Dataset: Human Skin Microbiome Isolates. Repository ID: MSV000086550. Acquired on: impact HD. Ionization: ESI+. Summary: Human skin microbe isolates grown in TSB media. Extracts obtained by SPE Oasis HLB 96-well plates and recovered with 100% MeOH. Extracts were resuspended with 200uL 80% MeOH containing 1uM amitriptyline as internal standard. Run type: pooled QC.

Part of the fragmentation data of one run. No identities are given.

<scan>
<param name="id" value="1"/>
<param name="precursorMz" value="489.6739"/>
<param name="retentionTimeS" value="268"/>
<moz>268.0826 314.0746 319.0856 328.0906 333.1017 334.1034 342.1069 343.1098 489.6733</moz>
<abundance>120 126 74 344 322 42 1000 115 107</abundance>
</scan>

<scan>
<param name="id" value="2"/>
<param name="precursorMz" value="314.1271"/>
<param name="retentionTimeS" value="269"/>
<moz>184.0911 212.0886 268.0824 269.0858 286.0944</moz>
<abundance>75 141 1000 142 53</abundance>
</scan>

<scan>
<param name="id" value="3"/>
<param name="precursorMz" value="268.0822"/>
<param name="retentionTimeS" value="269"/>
<moz>156.0571 184.0909 185.0945 212.0881 213.0918 268.0822</moz>
<abundance>44 940 101 632 71 1000</abundance>
</scan>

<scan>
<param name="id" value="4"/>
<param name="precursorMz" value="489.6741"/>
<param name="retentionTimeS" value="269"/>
<moz>268.0822 314.0743 319.0857 328.0905 329.0932 333.1014 342.1067 343.1106 416.0954 489.6721</moz>
<abundance>165 160 82 383 49 227 1000 129 45 61</abundance>
</scan>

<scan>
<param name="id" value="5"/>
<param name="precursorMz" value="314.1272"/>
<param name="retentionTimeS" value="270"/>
<moz>184.0914 212.0884 268.0822 269.0856 286.0940</moz>
<abundance>65 133 1000 143 63</abundance>
</scan>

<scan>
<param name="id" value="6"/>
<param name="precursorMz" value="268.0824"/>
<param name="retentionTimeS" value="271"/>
<moz>130.9751 148.9869 156.0564 184.0913 185.0945 196.0907 212.0886 213.0902 268.0824</moz>
<abundance>55 40 41 736 73 31 598 68 1000</abundance>
</scan>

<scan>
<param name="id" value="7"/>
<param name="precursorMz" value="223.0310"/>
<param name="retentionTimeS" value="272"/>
<moz>98.9449 112.9633 130.9754 148.9863 156.0590 184.0909 190.9828 207.0103 212.0883</moz>
<abundance>172 155 510 310 113 1000 109 125 700</abundance>
</scan>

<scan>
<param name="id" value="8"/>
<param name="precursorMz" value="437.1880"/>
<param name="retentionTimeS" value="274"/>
<moz>110.0454 130.9730 148.9871 211.1297 229.1372 268.0815 303.1184 336.1058 435.2699 437.1880</moz>
<abundance>35 34 51 27 38 192 30 36 33 1000</abundance>
</scan>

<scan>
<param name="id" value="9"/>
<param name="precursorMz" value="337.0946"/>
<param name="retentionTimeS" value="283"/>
<moz>123.0551 130.9744 148.9868 167.0013 308.0739 309.0802</moz>
<abundance>308 514 458 322 1000 561</abundance>
</scan>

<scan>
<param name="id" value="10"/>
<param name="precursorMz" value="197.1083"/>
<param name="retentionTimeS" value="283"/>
<moz>70.0296 72.0458 98.0296 98.9441 98.9898 100.0451 112.0005 121.0036 124.0853 125.0433 127.0565 132.9335 134.9729 137.0466 148.9913 149.0869 152.0840 153.0419 154.0496 169.1112 195.0912 197.1096</moz>
<abundance>323 283 645 149 55 133 58 71 363 64 58 152 67 56 54 68 55 283 1000 237 55 215</abundance>
</scan>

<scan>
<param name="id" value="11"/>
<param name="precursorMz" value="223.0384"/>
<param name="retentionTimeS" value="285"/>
<moz>91.0276 130.9757 132.9882 148.9863 149.0186 150.9997 169.0134 190.9801 192.9813 194.9775 196.9903 207.0140 208.0133 208.9928 209.9915 210.9901 212.0868</moz>
<abundance>62 138 61 88 75 131 113 768 75 56 53 751 77 1000 121 95 97</abundance>
</scan>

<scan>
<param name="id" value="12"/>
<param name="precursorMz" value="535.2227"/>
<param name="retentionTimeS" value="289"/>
<moz>120.0506 130.9753 148.9856 169.1109 369.1322 387.1475 405.1582 423.1639 443.1645 444.1720 461.1836 462.1865 463.1877 479.1935 480.1995</moz>
<abundance>45 49 77 41 49 64 132 138 86 70 1000 263 60 380 97</abundance>
</scan>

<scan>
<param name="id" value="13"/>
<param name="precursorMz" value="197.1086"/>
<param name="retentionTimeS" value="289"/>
<moz>70.0300 72.0459 72.9018 98.0298 98.9451 100.0456 111.9985 124.0855 124.9906 132.9330 137.0463 141.1147 153.0404 154.0504 169.1121 197.1055</moz>
<abundance>566 262 63 754 105 156 119 503 55 94 76 107 168 1000 236 130</abundance>
</scan>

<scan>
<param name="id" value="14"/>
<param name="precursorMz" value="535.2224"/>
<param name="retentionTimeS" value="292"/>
<moz>129.0735 130.9753 148.9885 325.0805 351.1245 369.1390 387.1529 405.1544 406.1576 407.1537 423.1646 424.1601 443.1740 444.1755 461.1851 462.1836 463.1807 465.1757 479.1959 480.1936</moz>
<abundance>49 98 90 42 56 41 52 254 107 44 157 44 333 96 1000 367 114 45 156 83</abundance>
</scan>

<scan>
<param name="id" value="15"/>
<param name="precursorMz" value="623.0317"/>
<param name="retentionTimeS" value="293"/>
<moz>269.9224 287.9341 289.9304 290.9145 329.9469 331.9430 351.9501 353.9467 373.9557 391.9669 393.9629 413.9700 415.9656 455.9828 457.9784 475.9892 477.9847 540.0042 541.0059 558.0148 623.0317</moz>
<abundance>43 45 76 54 47 134 89 51 50 42 213 141 139 196 63 214 378 1000 83 317 760</abundance>
</scan>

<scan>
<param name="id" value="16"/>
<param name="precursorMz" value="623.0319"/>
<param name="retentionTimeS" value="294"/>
<moz>125.9639 269.9224 287.9348 289.9290 329.9464 331.9430 333.9387 351.9507 353.9460 373.9564 393.9628 413.9706 415.9646 455.9820 457.9781 475.9889 477.9850 478.9825 540.0031 541.0057 558.0145 623.0318</moz>
<abundance>58 50 43 82 43 127 48 95 54 54 246 140 139 193 75 214 377 43 1000 88 330 860</abundance>
</scan>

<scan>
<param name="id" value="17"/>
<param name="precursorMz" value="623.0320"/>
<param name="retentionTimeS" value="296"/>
<moz>269.9222 287.9342 289.9299 290.9140 311.9347 331.9435 333.9379 351.9508 353.9463 373.9558 393.9629 395.9585 413.9699 415.9647 455.9818 457.9791 475.9890 477.9844 540.0034 541.0060 558.0151 623.0317</moz>
<abundance>50 53 92 59 46 140 53 106 49 56 238 58 146 148 208 66 209 395 1000 98 325 867</abundance>
</scan>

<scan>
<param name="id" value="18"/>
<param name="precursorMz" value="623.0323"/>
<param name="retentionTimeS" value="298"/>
<moz>125.9645 269.9225 287.9348 289.9308 291.9264 329.9478 331.9441 333.9391 351.9521 353.9455 393.9634 395.9591 413.9705 415.9662 455.9819 457.9789 475.9891 477.9849 540.0042 541.0052 558.0146 623.0322</moz>
<abundance>62 48 46 96 46 56 148 50 118 47 273 45 169 151 212 70 250 379 1000 85 342 845</abundance>
</scan>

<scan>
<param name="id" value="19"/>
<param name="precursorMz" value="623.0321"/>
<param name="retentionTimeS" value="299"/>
<moz>269.9227 287.9343 289.9290 290.9135 291.9250 329.9479 331.9433 333.9400 351.9513 353.9459 373.9541 393.9631 413.9698 415.9658 455.9825 457.9786 475.9896 477.9845 540.0037 541.0051 558.0146 623.0317</moz>
<abundance>49 49 87 49 52 53 137 43 95 43 44 252 152 150 207 62 236 419 1000 96 325 830</abundance>
</scan>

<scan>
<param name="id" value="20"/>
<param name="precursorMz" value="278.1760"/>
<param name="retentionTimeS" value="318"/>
<moz>91.0228 105.0400 117.0416 124.0596 129.0450 130.9734 148.9993 150.0026 155.0619 178.0556 179.0638 191.0649 192.0727 193.0804 203.0699 204.0780 205.0810 217.0840 218.0894 219.0959 233.1153 278.1754</moz>
<abundance>225 228 304 60 92 55 1000 171 166 109 92 334 73 63 86 119 177 47 152 58 162 113</abundance>
</scan>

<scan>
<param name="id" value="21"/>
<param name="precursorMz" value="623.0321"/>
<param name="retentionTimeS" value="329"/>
<moz>269.9206 289.9308 290.9142 291.9247 329.9478 331.9437 333.9378 351.9518 353.9448 373.9540 393.9628 413.9694 415.9654 455.9816 457.9781 475.9887 477.9850 478.9835 540.0040 541.0075 558.0143 623.0316</moz>
<abundance>48 69 54 45 46 120 43 96 56 43 221 140 120 185 60 238 412 46 1000 84 341 915</abundance>
</scan>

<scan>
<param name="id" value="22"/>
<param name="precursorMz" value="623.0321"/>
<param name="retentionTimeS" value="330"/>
<moz>125.9639 269.9237 289.9295 290.9147 291.9260 329.9492 331.9433 351.9503 353.9477 373.9589 393.9629 395.9601 413.9715 415.9660 455.9822 457.9783 475.9897 477.9857 540.0038 541.0046 558.0142 623.0314</moz>
<abundance>43 50 74 59 50 42 130 103 46 50 231 48 173 146 214 63 254 380 1000 100 307 814</abundance>
</scan>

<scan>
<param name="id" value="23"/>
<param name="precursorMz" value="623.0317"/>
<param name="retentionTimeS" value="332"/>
<moz>125.9642 269.9221 274.9185 287.9348 289.9314 291.9259 331.9438 351.9497 353.9467 373.9569 393.9634 395.9583 413.9699 415.9648 455.9824 457.9795 475.9891 477.9848 540.0040 541.0040 558.0144 623.0313</moz>
<abundance>40 46 42 50 69 50 136 83 47 49 224 41 146 132 197 63 261 361 1000 102 342 870</abundance>
</scan>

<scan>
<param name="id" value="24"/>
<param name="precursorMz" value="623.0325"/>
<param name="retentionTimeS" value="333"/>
<moz>125.9636 269.9229 287.9345 289.9310 290.9139 311.9360 331.9435 333.9387 351.9500 391.9689 393.9631 395.9580 413.9702 415.9662 455.9823 457.9763 475.9893 477.9859 540.0041 541.0060 558.0148 623.0322</moz>
<abundance>55 53 49 82 53 47 147 55 93 43 240 45 166 128 208 77 245 400 1000 111 313 808</abundance>
</scan>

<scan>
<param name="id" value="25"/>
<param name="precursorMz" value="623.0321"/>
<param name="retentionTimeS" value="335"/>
<moz>269.9216 289.9303 290.9130 329.9472 331.9444 351.9507 353.9464 373.9548 393.9635 413.9695 415.9657 455.9821 457.9798 475.9898 477.9852 540.0037 541.0076 558.0151 623.0317</moz>
<abundance>46 84 46 50 138 88 54 54 244 151 140 218 63 236 418 1000 87 325 838</abundance>
</scan>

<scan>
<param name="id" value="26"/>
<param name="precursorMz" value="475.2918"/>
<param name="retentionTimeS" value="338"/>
<moz>251.0311 252.0335 307.0980 308.1027 363.1624 364.1654 419.2306</moz>
<abundance>1000 144 743 196 708 178 46</abundance>
</scan>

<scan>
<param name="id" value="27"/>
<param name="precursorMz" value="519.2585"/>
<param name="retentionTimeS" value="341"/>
<moz>128.9261 251.0326 307.0960 308.1042 363.1631 364.1654 419.2249 517.3647 519.2578</moz>
<abundance>14 57 63 15 100 36 27 25 1000</abundance>
</scan>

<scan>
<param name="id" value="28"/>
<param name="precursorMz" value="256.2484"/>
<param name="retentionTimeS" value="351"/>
<moz>71.0506 74.0235 88.0430 95.0533 102.0587 116.0781 256.2476</moz>
<abundance>36 30 116 39 35 35 1000</abundance>
</scan>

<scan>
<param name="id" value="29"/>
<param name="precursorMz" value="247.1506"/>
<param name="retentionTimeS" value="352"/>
<moz>98.0288 103.0237 107.0303 120.0545 124.0595 125.0607 148.0622 154.0506 165.0918 172.0899</moz>
<abundance>100 55 102 171 1000 76 275 141 63 61</abundance>
</scan>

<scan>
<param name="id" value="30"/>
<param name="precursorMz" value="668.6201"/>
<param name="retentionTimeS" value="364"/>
<moz>283.2506 284.2523 311.2830 312.2908 668.6159</moz>
<abundance>1000 190 755 146 226</abundance>
</scan>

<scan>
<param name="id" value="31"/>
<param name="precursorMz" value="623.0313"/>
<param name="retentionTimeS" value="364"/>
<moz>125.9642 289.9291 290.9138 329.9467 331.9430 351.9491 353.9447 393.9637 395.9598 413.9695 415.9658 455.9813 457.9819 475.9904 477.9846 540.0038 541.0062 558.0153 623.0312</moz>
<abundance>41 56 53 45 131 96 45 237 52 150 143 183 45 210 382 1000 108 329 849</abundance>
</scan>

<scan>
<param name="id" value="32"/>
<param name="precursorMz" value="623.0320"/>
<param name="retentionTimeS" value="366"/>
<moz>125.9643 269.9233 287.9352 289.9312 290.9161 291.9254 331.9430 351.9489 353.9458 373.9548 393.9633 413.9699 415.9658 455.9837 457.9776 475.9908 477.9839 540.0037 541.0060 558.0150 559.0178 623.0319</moz>
<abundance>51 53 48 61 48 44 137 96 46 51 252 151 131 197 79 207 376 1000 76 340 43 851</abundance>
</scan>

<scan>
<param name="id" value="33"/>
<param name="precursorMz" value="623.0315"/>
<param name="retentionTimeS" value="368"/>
<moz>269.9247 287.9354 289.9317 291.9253 331.9431 333.9384 351.9497 353.9458 393.9636 395.9599 413.9699 415.9665 455.9821 457.9763 475.9893 477.9845 478.9836 540.0035 541.0071 558.0143 559.0233 623.0318</moz>
<abundance>51 51 93 66 137 47 94 61 272 47 171 142 252 79 250 457 51 996 89 370 46 1000</abundance>
</scan>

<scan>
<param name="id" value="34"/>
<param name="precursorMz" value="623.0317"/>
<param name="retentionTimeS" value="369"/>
<moz>125.9642 269.9237 287.9357 289.9316 291.9270 329.9461 331.9431 351.9500 373.9547 393.9632 395.9583 413.9709 415.9670 455.9825 457.9767 475.9890 477.9844 478.9803 540.0035 541.0073 558.0150 623.0327</moz>
<abundance>48 52 63 60 50 55 126 68 59 220 44 154 142 162 53 231 379 44 1000 95 327 899</abundance>
</scan>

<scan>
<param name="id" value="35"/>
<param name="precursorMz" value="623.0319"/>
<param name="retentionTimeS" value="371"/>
<moz>269.9234 289.9305 290.9144 291.9255 329.9502 331.9439 333.9402 351.9504 353.9464 373.9556 393.9634 395.9583 413.9699 415.9661 455.9828 457.9774 475.9898 477.9844 540.0039 541.0051 558.0137 623.0315</moz>
<abundance>52 68 47 54 44 152 44 99 67 47 245 46 129 134 182 62 247 348 1000 84 324 841</abundance>
</scan>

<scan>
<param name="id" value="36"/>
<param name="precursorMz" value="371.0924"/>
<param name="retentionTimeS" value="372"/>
<moz>73.0125 91.0261 149.0210 167.0308 169.0076 250.9499 265.0027 266.9841 267.9832 268.9669 269.9625 281.0387 283.0188 284.9959 285.9965 286.9943 299.0501 300.0467 301.0470 303.0088 368.4161 369.4233</moz>
<abundance>117 93 99 80 55 64 61 284 63 391 76 170 241 1000 211 80 395 119 82 97 265 103</abundance>
</scan>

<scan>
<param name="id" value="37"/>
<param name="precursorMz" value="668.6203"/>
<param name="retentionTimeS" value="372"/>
<moz>283.2495 284.2531 311.2822 312.2862 622.0193 668.6185</moz>
<abundance>727 194 1000 221 42 298</abundance>
</scan>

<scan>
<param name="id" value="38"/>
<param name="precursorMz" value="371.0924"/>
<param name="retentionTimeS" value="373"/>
<moz>73.0123 91.0247 149.0212 167.0344 169.0112 225.0228 266.9837 267.9861 268.9661 269.9622 270.9591 281.0388 283.0163 284.9957 285.9951 286.9932 299.0503 301.0450 303.0104 311.2765 368.4125 369.4199</moz>
<abundance>288 113 67 108 66 51 494 94 283 59 91 149 113 1000 208 162 372 73 114 48 239 65</abundance>
</scan>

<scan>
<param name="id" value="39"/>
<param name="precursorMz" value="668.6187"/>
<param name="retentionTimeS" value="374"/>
<moz>283.2495 284.2553 311.2841 312.2859 668.6183</moz>
<abundance>951 183 1000 279 279</abundance>
</scan>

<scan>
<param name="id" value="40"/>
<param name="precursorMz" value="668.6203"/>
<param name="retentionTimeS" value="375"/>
<moz>283.2509 284.2519 297.2642 309.2660 311.2833 312.2866 668.6177</moz>
<abundance>918 264 41 50 1000 136 238</abundance>
</scan>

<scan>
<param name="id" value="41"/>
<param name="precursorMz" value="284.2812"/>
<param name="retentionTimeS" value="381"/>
<moz>83.0512 85.0316 88.0425 95.0545 97.0335 97.0696 100.0454 102.0595 107.0560 111.0500 149.1087 284.2804</moz>
<abundance>72 57 185 77 54 68 64 84 84 66 60 1000</abundance>
</scan>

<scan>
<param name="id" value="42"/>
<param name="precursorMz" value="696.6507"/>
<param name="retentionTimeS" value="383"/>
<moz>311.2836 312.2873 313.2925 696.6468</moz>
<abundance>1000 200 48 151</abundance>
</scan>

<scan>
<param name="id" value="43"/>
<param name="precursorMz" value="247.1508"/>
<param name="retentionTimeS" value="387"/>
<moz>98.0291 107.0304 120.0526 124.0591 125.0608 148.0622 165.0888</moz>
<abundance>65 105 87 1000 78 235 92</abundance>
</scan>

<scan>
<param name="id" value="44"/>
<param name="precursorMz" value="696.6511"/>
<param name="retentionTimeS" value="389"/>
<moz>311.2831 312.2861 523.4675 696.6527</moz>
<abundance>1000 199 51 143</abundance>
</scan>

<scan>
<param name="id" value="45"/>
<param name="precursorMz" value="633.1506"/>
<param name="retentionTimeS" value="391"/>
<moz>123.0159 184.8707 223.0523 237.0938 311.2772 357.0583 631.4634 633.1495</moz>
<abundance>46 43 28 27 27 27 54 1000</abundance>
</scan>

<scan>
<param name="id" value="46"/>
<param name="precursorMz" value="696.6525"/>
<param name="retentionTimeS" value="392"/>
<moz>309.2653 311.2836 312.2868 696.6534</moz>
<abundance>69 1000 218 108</abundance>
</scan>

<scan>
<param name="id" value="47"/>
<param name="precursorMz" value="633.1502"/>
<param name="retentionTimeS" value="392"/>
<moz>135.0923 223.0817 224.0465 225.0282 284.9942 286.9923 299.0453 311.2819 355.0540 356.0673 357.0589 631.4554 631.5043 633.1490</moz>
<abundance>17 12 19 26 28 12 20 19 21 16 23 27 23 1000</abundance>
</scan>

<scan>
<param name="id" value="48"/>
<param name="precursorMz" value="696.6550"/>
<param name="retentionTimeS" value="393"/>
<moz>309.2672 311.2828 312.2860 696.6551</moz>
<abundance>84 1000 229 133</abundance>
</scan>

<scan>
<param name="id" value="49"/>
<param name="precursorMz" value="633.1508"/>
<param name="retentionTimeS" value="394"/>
<moz>223.0446 224.0479 225.0231 225.0480 226.0264 284.9939 286.9917 299.0512 300.0461 301.0439 355.0611 356.0677 357.0579 358.0553 359.0588 360.0190 361.0170 631.4770 633.1495</moz>
<abundance>19 11 11 17 7 11 11 13 12 15 19 23 38 11 8 7 10 7 1000</abundance>
</scan>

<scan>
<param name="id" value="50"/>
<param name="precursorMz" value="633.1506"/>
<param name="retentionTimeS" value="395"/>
<moz>73.0121 175.0094 223.0465 225.0402 227.0255 281.0347 284.9939 285.9987 299.0500 300.0498 301.0511 329.2335 355.0623 356.0569 357.0601 358.0577 359.0175 361.0089 373.0914 631.4189 631.4916 633.1495</moz>
<abundance>12 11 26 19 12 10 22 18 21 21 21 17 29 17 46 18 13 14 10 11 13 1000</abundance>
</scan>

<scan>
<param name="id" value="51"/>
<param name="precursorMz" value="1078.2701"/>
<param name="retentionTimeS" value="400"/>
<moz>176.9950 223.0437 298.0689 299.0485 355.0614 356.0657 357.0586 358.0562 359.0104 360.0195 371.0901 373.0876 430.0858 431.0850 448.1138 1078.2700</moz>
<abundance>29 47 29 53 109 36 75 58 44 40 29 39 31 49 27 1000</abundance>
</scan>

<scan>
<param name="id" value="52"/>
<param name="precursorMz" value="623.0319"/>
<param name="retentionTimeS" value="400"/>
<moz>269.9219 289.9303 291.9260 329.9463 331.9431 333.9388 351.9491 352.9351 353.9464 393.9630 395.9593 413.9693 415.9653 455.9817 457.9784 475.9902 477.9848 540.0038 541.0057 558.0138 623.0318</moz>
<abundance>53 92 55 42 134 44 89 40 61 211 41 159 130 211 64 193 396 1000 87 312 960</abundance>
</scan>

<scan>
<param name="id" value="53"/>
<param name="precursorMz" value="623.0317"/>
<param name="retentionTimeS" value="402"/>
<moz>125.9643 289.9288 290.9146 331.9433 349.9554 351.9503 353.9457 373.9560 393.9641 395.9606 413.9693 415.9643 455.9831 457.9778 475.9901 477.9854 478.9837 540.0031 541.0072 558.0150 623.0324</moz>
<abundance>49 70 56 132 41 89 42 57 239 43 186 126 195 78 228 406 48 1000 102 330 833</abundance>
</scan>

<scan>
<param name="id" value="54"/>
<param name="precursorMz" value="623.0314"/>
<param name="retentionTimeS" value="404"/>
<moz>125.9642 269.9210 287.9331 289.9303 311.9363 329.9469 331.9444 351.9502 353.9467 373.9557 393.9630 413.9698 415.9653 455.9816 457.9804 475.9890 477.9843 478.9790 540.0040 541.0061 558.0143 623.0316</moz>
<abundance>69 47 45 87 54 46 130 89 59 53 277 153 145 196 70 255 396 52 1000 100 375 806</abundance>
</scan>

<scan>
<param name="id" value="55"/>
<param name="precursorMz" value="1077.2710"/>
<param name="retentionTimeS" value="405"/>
<moz>223.0447 284.9948 285.9980 299.0502 300.0514 301.0443 355.0606 356.0588 357.0610 358.0568 359.0236 360.0169 361.0129 371.0929 372.0967 373.0869 429.0795 430.0805 431.0874 445.1152 446.1117 1077.2699</moz>
<abundance>40 49 38 89 53 25 202 96 68 45 75 56 30 72 76 39 51 36 37 33 29 1000</abundance>
</scan>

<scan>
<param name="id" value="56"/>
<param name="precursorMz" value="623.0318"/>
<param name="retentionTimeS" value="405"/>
<moz>269.9225 274.9171 287.9333 289.9307 290.9164 311.9344 331.9439 333.9399 351.9514 353.9458 393.9631 395.9582 413.9701 415.9665 455.9824 457.9788 475.9892 477.9853 540.0032 541.0066 558.0150 623.0316</moz>
<abundance>50 42 55 75 45 48 149 45 81 42 195 45 127 116 180 67 216 397 1000 98 348 782</abundance>
</scan>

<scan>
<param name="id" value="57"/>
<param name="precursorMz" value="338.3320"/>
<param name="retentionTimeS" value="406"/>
<moz>83.0531 85.0695 95.0540 97.0692 107.0554 111.0519 121.0715 123.0883 128.0812 135.0912 139.0879 149.1067 156.1192 296.3210 308.0757 336.1095 336.1779</moz>
<abundance>46 45 72 66 111 130 47 50 48 105 45 72 45 81 79 1000 66</abundance>
</scan>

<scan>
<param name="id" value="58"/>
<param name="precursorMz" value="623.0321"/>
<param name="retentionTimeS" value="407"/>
<moz>269.9265 289.9318 331.9445 351.9531 353.9468 393.9637 413.9713 415.9666 455.9832 457.9784 475.9906 477.9844 478.9814 540.0034 541.0053 558.0147 623.0322</moz>
<abundance>41 69 120 94 55 216 137 153 186 63 226 401 46 1000 73 359 956</abundance>
</scan>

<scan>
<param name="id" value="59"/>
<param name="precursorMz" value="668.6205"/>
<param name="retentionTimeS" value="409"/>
<moz>283.2494 284.2525 311.2837 312.2861 313.2878 668.6201</moz>
<abundance>1000 169 930 211 51 247</abundance>
</scan>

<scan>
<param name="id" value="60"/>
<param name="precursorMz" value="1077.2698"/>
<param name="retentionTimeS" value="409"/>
<moz>167.0323 281.0347 285.0023 285.9998 299.0486 300.0482 355.0584 356.0613 357.0566 358.0630 359.0179 360.0200 361.0240 371.0953 372.0890 373.0875 429.0817 430.0900 431.0818 445.1126 447.1104 1077.2688</moz>
<abundance>44 36 30 46 83 70 192 182 122 32 84 88 36 99 86 91 105 59 32 24 44 1000</abundance>
</scan>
